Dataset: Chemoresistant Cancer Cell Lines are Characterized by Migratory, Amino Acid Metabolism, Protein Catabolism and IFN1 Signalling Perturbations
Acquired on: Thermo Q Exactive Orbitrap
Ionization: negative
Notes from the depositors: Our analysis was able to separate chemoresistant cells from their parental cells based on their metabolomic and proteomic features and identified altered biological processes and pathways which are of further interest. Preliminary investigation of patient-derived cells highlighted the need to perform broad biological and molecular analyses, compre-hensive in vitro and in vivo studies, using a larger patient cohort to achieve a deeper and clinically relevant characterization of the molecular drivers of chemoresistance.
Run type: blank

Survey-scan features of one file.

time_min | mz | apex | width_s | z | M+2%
27.31 | 351.1922 | 1.2e5 | 12 | - | -
27.31 | 246.1494 | 1.1e5 | 13 | - | -
27.33 | 495.3222 | 2.8e5 | 28 | - | -
27.33 | 274.1807 | 1.7e5 | 16 | - | -
27.34 | 258.2067 | 3.1e5 | 25 | - | -
27.34 | 293.1939 | 2.0e5 | 27 | - | -
27.34 | 297.8004 | 1.5e5 | 9 | - | -
27.36 | 738.5115 | 5.9e5 | 31 | - | -
27.36 | 387.7279 | 4.6e5 | 16 | - | -
27.36 | 133.0656 | 3.6e5 | 26 | - | -
27.36 | 276.1963 | 3.6e5 | 24 | - | -
27.36 | 179.0709 | 2.7e5 | 15 | - | -
27.36 | 289.1592 | 2.4e5 | 12 | - | -
27.36 | 889.5868 | 2.4e5 | 8 | - | -
27.36 | 573.3048 | 1.9e5 | 16 | - | -
27.36 | 647.8968 | 1.8e5 | 6 | - | -
27.36 | 250.0360 | 1.8e5 | 23 | - | -
27.36 | 157.0866 | 1.8e5 | 17 | - | -
27.37 | 474.6619 | 9.3e5 | 15 | - | -
27.37 | 472.6643 | 8.4e5 | 15 | - | -
27.37 | 563.5943 | 3.4e5 | 10 | - | -
27.37 | 561.5965 | 2.9e5 | 9 | - | -
27.37 | 169.0979 | 2.8e5 | 28 | - | -
27.37 | 314.2696 | 2.5e5 | 24 | - | -
27.37 | 565.5926 | 2.4e5 | 19 | - | -
27.37 | 207.0118 | 2.4e5 | 26 | - | -
27.37 | 391.2956 | 2.4e5 | 26 | - | -
27.37 | 225.1961 | 1.9e5 | 10 | - | -
27.37 | 497.3338 | 1.8e5 | 7 | - | -
27.37 | 294.7819 | 1.7e5 | 15 | - | -
27.39 | 297.1522 | 2.9e5 | 29 | - | -
27.39 | 171.1023 | 2.4e5 | 61 | - | -
27.39 | 889.5805 | 2.1e5 | 7 | - | -
27.39 | 116.9384 | 1.9e5 | 5 | - | -
27.39 | 258.1704 | 1.6e5 | 18 | - | -
27.39 | 92.0675 | 1.4e5 | 38 | - | -
27.40 | 286.1768 | 9.2e5 | 34 | - | -
27.40 | 230.1756 | 3.4e5 | 16 | - | -
27.40 | 236.1263 | 3.0e5 | 24 | - | -
27.40 | 337.2047 | 2.8e5 | 37 | - | -
27.40 | 135.9448 | 1.7e5 | 6 | - | -
27.40 | 87.0085 | 1.2e5 | 46 | - | -
27.42 | 138.0193 | 3.8e5 | 26 | - | -
27.42 | 513.2487 | 3.1e5 | 37 | - | -
27.42 | 233.1542 | 2.8e5 | 33 | - | -
27.42 | 490.3049 | 1.9e5 | 5 | - | -
27.42 | 177.0916 | 1.2e5 | 6 | - | -
27.43 | 160.0764 | 6.4e5 | 22 | - | -
27.43 | 212.0745 | 4.6e5 | 18 | - | -
27.43 | 295.2637 | 3.1e5 | 22 | - | -
27.43 | 251.1645 | 2.6e5 | 28 | - | -
27.43 | 257.2116 | 2.4e5 | 33 | - | -
27.43 | 207.1497 | 2.0e5 | 36 | - | -
27.45 | 250.1444 | 6.2e5 | 27 | - | -
27.45 | 91.0219 | 4.4e5 | 39 | - | -
27.45 | 888.5828 | 3.9e5 | 14 | - | -
27.45 | 354.2029 | 3.9e5 | 30 | - | -
27.45 | 470.6660 | 3.7e5 | 21 | - | -
27.45 | 662.4157 | 3.1e5 | 36 | - | -
27.45 | 713.4727 | 2.2e5 | 6 | - | -
27.46 | 287.1608 | 7.5e5 | 35 | - | -
27.46 | 488.3080 | 4.6e5 | 24 | - | -
27.46 | 776.4745 | 3.5e5 | 23 | - | -
27.46 | 618.3894 | 3.4e5 | 14 | - | -
27.46 | 398.2290 | 2.7e5 | 16 | - | -
27.46 | 647.3950 | 2.5e5 | 12 | 2 | -
27.46 | 267.1428 | 2.5e5 | 24 | - | -
27.46 | 191.1104 | 2.1e5 | 34 | - | -
27.46 | 453.2992 | 2.0e5 | 5 | - | -
27.46 | 695.5057 | 1.9e5 | 23 | - | -
27.46 | 215.8365 | 1.9e5 | 9 | - | -
27.46 | 442.2185 | 1.2e5 | 10 | - | -
27.48 | 271.2275 | 7.8e5 | 34 | - | -
27.48 | 229.2073 | 6.7e5 | 27 | - | -
27.48 | 225.1839 | 5.0e5 | 37 | - | -
27.48 | 213.1603 | 3.4e5 | 22 | - | -
27.48 | 106.0409 | 3.2e5 | 4 | - | -
27.48 | 223.8597 | 3.1e5 | 35 | - | -
27.48 | 329.2875 | 3.1e5 | 26 | - | -
27.48 | 220.1345 | 2.7e5 | 13 | - | -
27.48 | 298.2463 | 2.6e5 | 25 | - | -
27.48 | 677.4491 | 2.4e5 | 26 | - | -
27.49 | 151.0397 | 8.8e5 | 16 | - | -
27.49 | 267.2323 | 7.2e5 | 24 | - | -
27.49 | 451.3030 | 5.7e5 | 8 | - | -
27.49 | 965.6611 | 3.9e5 | 31 | 1 | -
27.49 | 311.2586 | 2.7e5 | 24 | - | -
27.49 | 225.1417 | 2.1e5 | 8 | - | -
27.49 | 745.5151 | 1.9e5 | 6 | - | -
27.49 | 429.9181 | 1.8e5 | 20 | - | -
27.49 | 128.3331 | 1.2e5 | 5 | - | -
27.49 | 112.8330 | 1.1e5 | 8 | - | -
27.51 | 281.2481 | 9.5e5 | 33 | 1 | -
27.51 | 489.3021 | 6.1e5 | 16 | - | -
27.51 | 239.2011 | 4.2e5 | 26 | - | -
27.51 | 225.1374 | 3.5e5 | 32 | - | -
27.51 | 315.2534 | 1.6e5 | 7 | - | -
27.51 | 300.2626 | 1.6e5 | 13 | - | -
27.52 | 144.0483 | 4.1e5 | 33 | - | -
27.52 | 849.5599 | 3.7e5 | 22 | - | -
27.52 | 451.2624 | 3.0e5 | 26 | - | -
27.52 | 205.1594 | 2.6e5 | 21 | - | -
27.52 | 381.2282 | 2.1e5 | 28 | - | -
27.52 | 307.7607 | 1.8e5 | 23 | - | -
27.52 | 239.1398 | 1.3e5 | 9 | - | -
27.54 | 266.1507 | 6.6e5 | 26 | - | -
27.54 | 173.0451 | 1.4e5 | 20 | - | -
27.54 | 177.0919 | 1.3e5 | 9 | - | -
27.55 | 127.8970 | 6.1e5 | 38 | - | -
27.55 | 399.7262 | 2.8e5 | 18 | - | -
27.55 | 154.0870 | 2.3e5 | 32 | - | -
27.55 | 159.0843 | 1.9e5 | 21 | - | -
27.55 | 893.5882 | 1.8e5 | 24 | - | -
27.57 | 112.9853 | 4.3e5 | 42 | - | -
27.57 | 261.1368 | 4.1e5 | 23 | - | -
27.57 | 325.1837 | 2.9e5 | 25 | - | -
27.57 | 285.2429 | 2.8e5 | 12 | - | -
27.57 | 719.4864 | 2.3e5 | 26 | - | -
27.57 | 118.0088 | 2.0e5 | 39 | - | -
27.57 | 442.2544 | 1.5e5 | 19 | - | -
27.57 | 101.0606 | 1.4e5 | 14 | - | -
27.58 | 299.2587 | 5.3e5 | 25 | - | -
27.58 | 513.8301 | 4.6e5 | 19 | - | -
27.58 | 239.0668 | 3.2e5 | 27 | - | -
27.58 | 762.5096 | 2.8e5 | 13 | 1 | -
27.58 | 371.2179 | 2.6e5 | 66 | - | -
27.58 | 294.1801 | 2.4e5 | 20 | - | -
27.58 | 745.5128 | 2.1e5 | 16 | - | -
27.58 | 850.5638 | 2.0e5 | 26 | - | -
27.58 | 678.4369 | 1.7e5 | 9 | - | -
27.60 | 279.2322 | 5.7e5 | 23 | 1 | -
27.60 | 227.2383 | 3.0e5 | 7 | - | -
27.60 | 225.1971 | 2.9e5 | 9 | - | -
27.60 | 312.7925 | 2.8e5 | 23 | - | -
27.60 | 903.6622 | 2.1e5 | 15 | - | -
27.60 | 397.7284 | 1.7e5 | 15 | - | -
27.60 | 272.2306 | 1.6e5 | 14 | - | -
27.60 | 490.3045 | 1.6e5 | 9 | - | -
27.62 | 232.0433 | 5.4e5 | 16 | - | -
27.62 | 283.2281 | 4.4e5 | 30 | - | -
27.62 | 529.3052 | 2.5e5 | 22 | - | -
27.63 | 441.2514 | 6.8e5 | 26 | - | -
27.63 | 451.3030 | 5.6e5 | 5 | - | -
27.63 | 253.2167 | 4.9e5 | 28 | - | -
27.65 | 805.5340 | 5.9e5 | 25 | 1 | -
27.65 | 473.3098 | 5.9e5 | 35 | - | -
27.65 | 396.6931 | 2.3e5 | 8 | - | -
27.66 | 718.4856 | 7.3e5 | 28 | - | -
27.66 | 761.5027 | 6.2e5 | 29 | - | -
27.66 | 535.3097 | 4.5e5 | 30 | - | -
27.66 | 485.2777 | 4.0e5 | 27 | - | -
27.66 | 463.6633 | 2.8e5 | 13 | - | -
27.66 | 699.4758 | 2.6e5 | 22 | - | -
27.66 | 218.8276 | 1.6e5 | 7 | - | -
27.66 | 339.1991 | 1.6e5 | 5 | - | -
27.66 | 713.4714 | 1.5e5 | 16 | - | -
27.66 | 425.2569 | 1.3e5 | 8 | - | -
27.66 | 225.1790 | 1.3e5 | 11 | - | -
27.66 | 118.0409 | 1.1e5 | 6 | - | -
27.68 | 287.7970 | 8.3e5 | 41 | - | -
27.68 | 310.7942 | 6.0e5 | 26 | - | -
27.68 | 376.7293 | 5.0e5 | 18 | - | -
27.68 | 238.1080 | 3.5e5 | 26 | - | -
27.68 | 465.6618 | 2.9e5 | 23 | - | -
27.68 | 390.6994 | 2.3e5 | 18 | - | -
27.68 | 483.6278 | 2.0e5 | 13 | - | -
27.68 | 378.7274 | 1.6e5 | 17 | - | -
27.68 | 760.9789 | 1.6e5 | 6 | - | -
27.68 | 401.7241 | 1.5e5 | 20 | - | -
27.68 | 98.0245 | 1.1e5 | 15 | - | -
27.69 | 374.7312 | 7.0e5 | 23 | - | -
27.69 | 308.7958 | 5.2e5 | 29 | - | -
27.69 | 372.7328 | 3.6e5 | 18 | - | -
27.69 | 585.2020 | 2.8e5 | 15 | - | -
27.69 | 163.0397 | 1.6e5 | 13 | - | -
27.69 | 552.5971 | 1.4e5 | 10 | - | -
27.71 | 454.3363 | 2.3e5 | 38 | - | -
27.71 | 474.3126 | 1.6e5 | 26 | - | -
27.71 | 135.9449 | 1.5e5 | 18 | - | -
27.71 | 678.5580 | 1.5e5 | 10 | - | -
27.71 | 597.3099 | 1.4e5 | 5 | - | -
27.71 | 271.0945 | 1.3e5 | 7 | - | -
27.72 | 138.9826 | 1.4e5 | 7 | - | -
27.72 | 131.0347 | 1.2e5 | 27 | - | -
27.74 | 587.2004 | 3.8e5 | 12 | - | -
27.74 | 565.5578 | 2.8e5 | 27 | - | -
27.74 | 87.0085 | 1.3e5 | 22 | - | -
27.74 | 391.2958 | 1.3e5 | 11 | - | -
27.74 | 110.0244 | 1.2e5 | 10 | - | -
27.74 | 654.4895 | 1.1e5 | 18 | - | -
27.75 | 678.4368 | 1.3e5 | 8 | - | -
27.77 | 157.0502 | 2.1e5 | 42 | - | -
27.78 | 136.8625 | 6.1e5 | 15 | - | -
27.78 | 210.0797 | 1.3e5 | 8 | - | -
27.80 | 234.7609 | 6.0e5 | 9 | - | -
27.80 | 549.2698 | 3.0e5 | 15 | 1 | -
27.80 | 236.7584 | 2.0e5 | 9 | - | -
27.80 | 235.8583 | 1.7e5 | 22 | - | -
27.80 | 237.8565 | 1.5e5 | 40 | - | -
27.80 | 549.2283 | 1.1e5 | 11 | - | -
